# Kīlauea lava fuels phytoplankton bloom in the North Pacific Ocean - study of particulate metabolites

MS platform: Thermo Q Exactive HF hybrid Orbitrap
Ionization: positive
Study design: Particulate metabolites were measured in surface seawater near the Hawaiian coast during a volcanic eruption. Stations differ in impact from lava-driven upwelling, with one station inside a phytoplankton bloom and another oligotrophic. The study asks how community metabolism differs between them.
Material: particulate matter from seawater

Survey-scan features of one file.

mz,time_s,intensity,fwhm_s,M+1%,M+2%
506.627,41,1.3e6,2,-,-
662.531,41,1.3e6,2,-,-
722.487,41,1.3e6,2,-,-
378.729,41,1.3e6,2,-,-
386.715,41,1.2e6,2,-,-
542.593,41,1.1e6,2,-,-
564.586,41,1.1e6,1,-,-
778.449,41,1.1e6,2,-,-
96.922,41,6.1e6,2,-,-
302.814,41,3.9e6,3,11,57
360.772,41,3.7e6,2,-,-
558.640,41,2.9e6,2,-,-
556.643,41,2.8e6,1,-,-
418.731,41,2.7e6,2,-,-
300.817,41,2.6e6,3,-,-
362.769,41,2.6e6,2,-,-
616.598,41,2.2e6,1,-,-
478.687,41,2.2e6,2,-,-
476.690,41,2.2e6,2,-,-
358.775,41,2.1e6,2,-,-
560.637,41,2.1e6,1,-,-
98.919,41,2.0e6,2,-,-
536.645,41,1.7e6,2,-,-
618.596,41,1.7e6,1,-,-
614.601,41,1.6e6,1,-,-
534.648,41,1.5e6,2,-,-
674.557,41,1.5e6,1,-,-
676.554,41,1.4e6,1,-,-
480.684,41,1.3e6,2,-,-
416.734,41,1.3e6,2,-,-
504.630,41,1.3e6,2,-,-
184.899,41,1.3e6,3,-,-
538.642,41,1.3e6,2,-,-
592.607,41,1.2e6,2,-,-
422.725,41,1.1e6,2,-,-
554.646,41,1.1e6,1,-,-
652.563,41,1.1e6,2,-,-
324.808,41,1.1e7,2,-,-
382.767,41,1.0e7,2,-,-
322.811,41,8.1e6,2,-,-
440.725,41,7.0e6,2,-,-
384.764,41,6.6e6,2,-,-
380.770,41,6.4e6,2,-,-
442.722,41,5.6e6,2,-,-
326.805,41,5.0e6,2,-,-
498.684,41,4.5e6,2,-,-
500.681,41,4.3e6,2,-,-
438.728,41,3.7e6,2,-,-
244.855,41,2.5e6,2,-,-
566.672,41,2.4e6,2,-,-
502.678,41,2.3e6,2,-,-
444.720,41,2.3e6,2,-,-
568.669,41,2.2e6,2,-,-
242.858,41,2.2e6,3,-,-
386.761,41,2.1e6,2,-,-
496.687,41,2.0e6,2,-,-
428.760,41,1.8e6,2,-,-
398.741,41,1.7e6,1,-,-
626.627,41,1.7e6,1,-,-
486.718,41,1.5e6,1,-,-
624.630,41,1.4e6,2,-,-
488.716,41,1.4e6,1,-,-
282.823,41,1.2e6,2,-,-
340.782,41,1.1e6,2,-,-
546.674,41,1.1e6,1,-,-
426.763,41,1.1e6,2,-,-
206.894,42,2.3e7,2,-,-
208.891,42,1.5e7,2,-,-
266.849,42,1.3e7,2,-,-
264.852,42,1.3e7,2,-,-
392.795,42,8.6e6,2,-,-
390.798,42,6.9e6,2,-,-
450.754,42,5.4e6,1,-,-
394.793,42,4.4e6,2,-,-
268.846,42,4.1e6,2,-,-
452.751,42,3.8e6,1,-,-
508.713,42,3.5e6,1,-,-
448.757,42,3.3e6,1,-,-
252.887,42,3.2e6,2,-,-
510.710,42,2.8e6,1,-,-
576.700,42,2.6e6,1,-,-
312.842,42,2.5e6,2,-,-
210.888,42,2.5e6,2,-,-
310.845,42,2.5e6,2,-,-
370.801,42,2.3e6,2,-,-
222.868,42,2.0e6,2,-,-
506.716,42,2.0e6,1,-,-
438.789,42,2.0e6,2,-,-
578.698,42,1.9e6,2,-,-
368.804,42,1.8e6,1,-,-
634.659,42,1.6e6,1,-,-
636.656,42,1.5e6,1,-,-
496.747,42,1.5e6,2,-,-
224.865,42,1.2e6,2,-,-
512.707,42,1.2e6,1,-,-
574.704,42,1.2e6,1,-,-
436.792,42,1.2e6,2,-,-
280.826,42,1.2e6,2,-,-
694.615,42,1.1e6,2,-,-
454.748,42,1.1e6,1,-,-
216.923,42,6.2e7,2,2,31
184.094,42,2.5e7,2,6,-
200.068,42,1.3e7,1,-,-
274.126,42,1.1e7,1,-,-
274.881,42,9.6e6,2,-,-
400.827,42,8.6e6,2,-,-
342.113,42,7.8e6,1,-,-
402.824,42,7.8e6,2,-,-
332.840,42,7.6e6,2,-,-
334.837,42,7.2e6,2,-,-
276.878,42,6.3e6,2,-,-
460.783,42,5.0e6,2,-,-
458.786,42,3.9e6,2,-,-
518.742,42,3.8e6,2,-,-
148.935,42,3.2e6,2,-,-
526.774,42,3.1e6,2,-,-
586.729,42,2.7e6,2,-,-
404.821,42,2.6e6,2,-,-
320.874,42,2.5e6,2,16,88
157.170,42,2.4e6,2,-,-
462.780,42,2.3e6,2,-,-
520.739,42,2.2e6,2,-,-
380.830,42,2.2e6,2,-,-
336.834,42,2.2e6,2,-,-
516.745,42,2.0e6,2,-,-
378.833,42,1.9e6,2,-,-
588.726,42,1.7e6,1,-,-
584.732,42,1.6e6,2,-,-
280.092,42,1.6e6,1,-,-
644.688,42,1.5e6,2,-,-
712.675,42,1.4e6,2,-,-
131.129,42,1.4e6,1,-,-
506.776,42,1.2e6,2,-,-
226.951,42,4.1e7,1,3,-
90.977,42,1.5e7,2,-,-
158.964,42,1.4e7,2,-,-
342.869,42,9.6e6,2,-,-
352.897,42,9.4e6,1,-,-
410.856,42,8.4e6,2,-,-
211.105,42,6.7e6,2,-,-
344.866,42,6.3e6,2,-,-
420.885,42,5.7e6,1,-,-
262.916,42,5.6e6,2,10,42
284.910,42,5.5e6,1,-,-
412.853,42,5.5e6,1,-,-
468.815,42,5.4e6,1,-,-
470.812,42,4.9e6,2,-,-
478.844,42,4.8e6,1,-,-
272.944,42,4.5e6,2,-,-
232.897,42,4.1e6,2,-,-
362.926,42,3.7e6,1,-,-
536.802,42,3.6e6,2,-,-
528.771,42,3.5e6,2,-,-
294.939,42,3.4e6,1,-,-
538.800,42,3.4e6,1,-,-
204.957,42,3.4e6,2,-,-
488.872,42,3.2e6,1,-,-
354.895,42,3.1e6,1,-,-
480.841,42,3.1e6,1,-,-
330.903,42,3.0e6,2,-,-
596.758,42,2.6e6,2,-,-
388.862,42,2.4e6,2,-,-
278.893,42,2.2e6,2,-,-
594.761,42,2.1e6,1,-,-
390.859,42,2.0e6,2,-,-
422.882,42,2.0e6,1,-,-
606.787,42,2.0e6,1,-,-
286.907,42,1.9e6,1,-,-
398.890,42,1.9e6,2,-,-
530.768,42,1.9e6,2,-,-
664.745,42,1.9e6,1,-,-
288.922,42,1.9e6,2,-,-
182.079,42,1.8e6,2,-,-
242.925,42,1.8e6,1,-,-
654.717,42,1.8e6,2,-,-
220.934,42,1.7e6,2,-,-
340.932,42,1.7e6,1,-,-
448.817,42,1.5e6,2,-,-
472.809,42,1.4e6,2,-,-
456.849,42,1.4e6,2,-,-
446.820,42,1.4e6,2,-,-
234.894,42,1.4e6,2,-,-
722.704,42,1.4e6,1,-,-
332.900,42,1.3e6,2,-,-
598.755,42,1.3e6,2,-,-
514.808,42,1.2e6,2,-,-
652.720,42,1.2e6,2,-,-
458.846,42,1.1e6,2,-,-
656.714,42,1.1e6,2,-,-
140.068,43,7.0e7,2,5,-
156.042,43,2.0e7,2,5,8
154.084,43,4.6e6,2,-,-
258.131,43,4.2e6,2,13,-
301.173,43,3.2e6,1,-,-
104.107,43,2.4e8,2,0,-
105.111,43,1.3e7,2,4,-
236.072,43,8.0e6,3,10,4
257.147,43,5.7e6,1,-,-
148.114,43,3.4e6,2,-,-
277.089,43,1.9e6,3,-,-
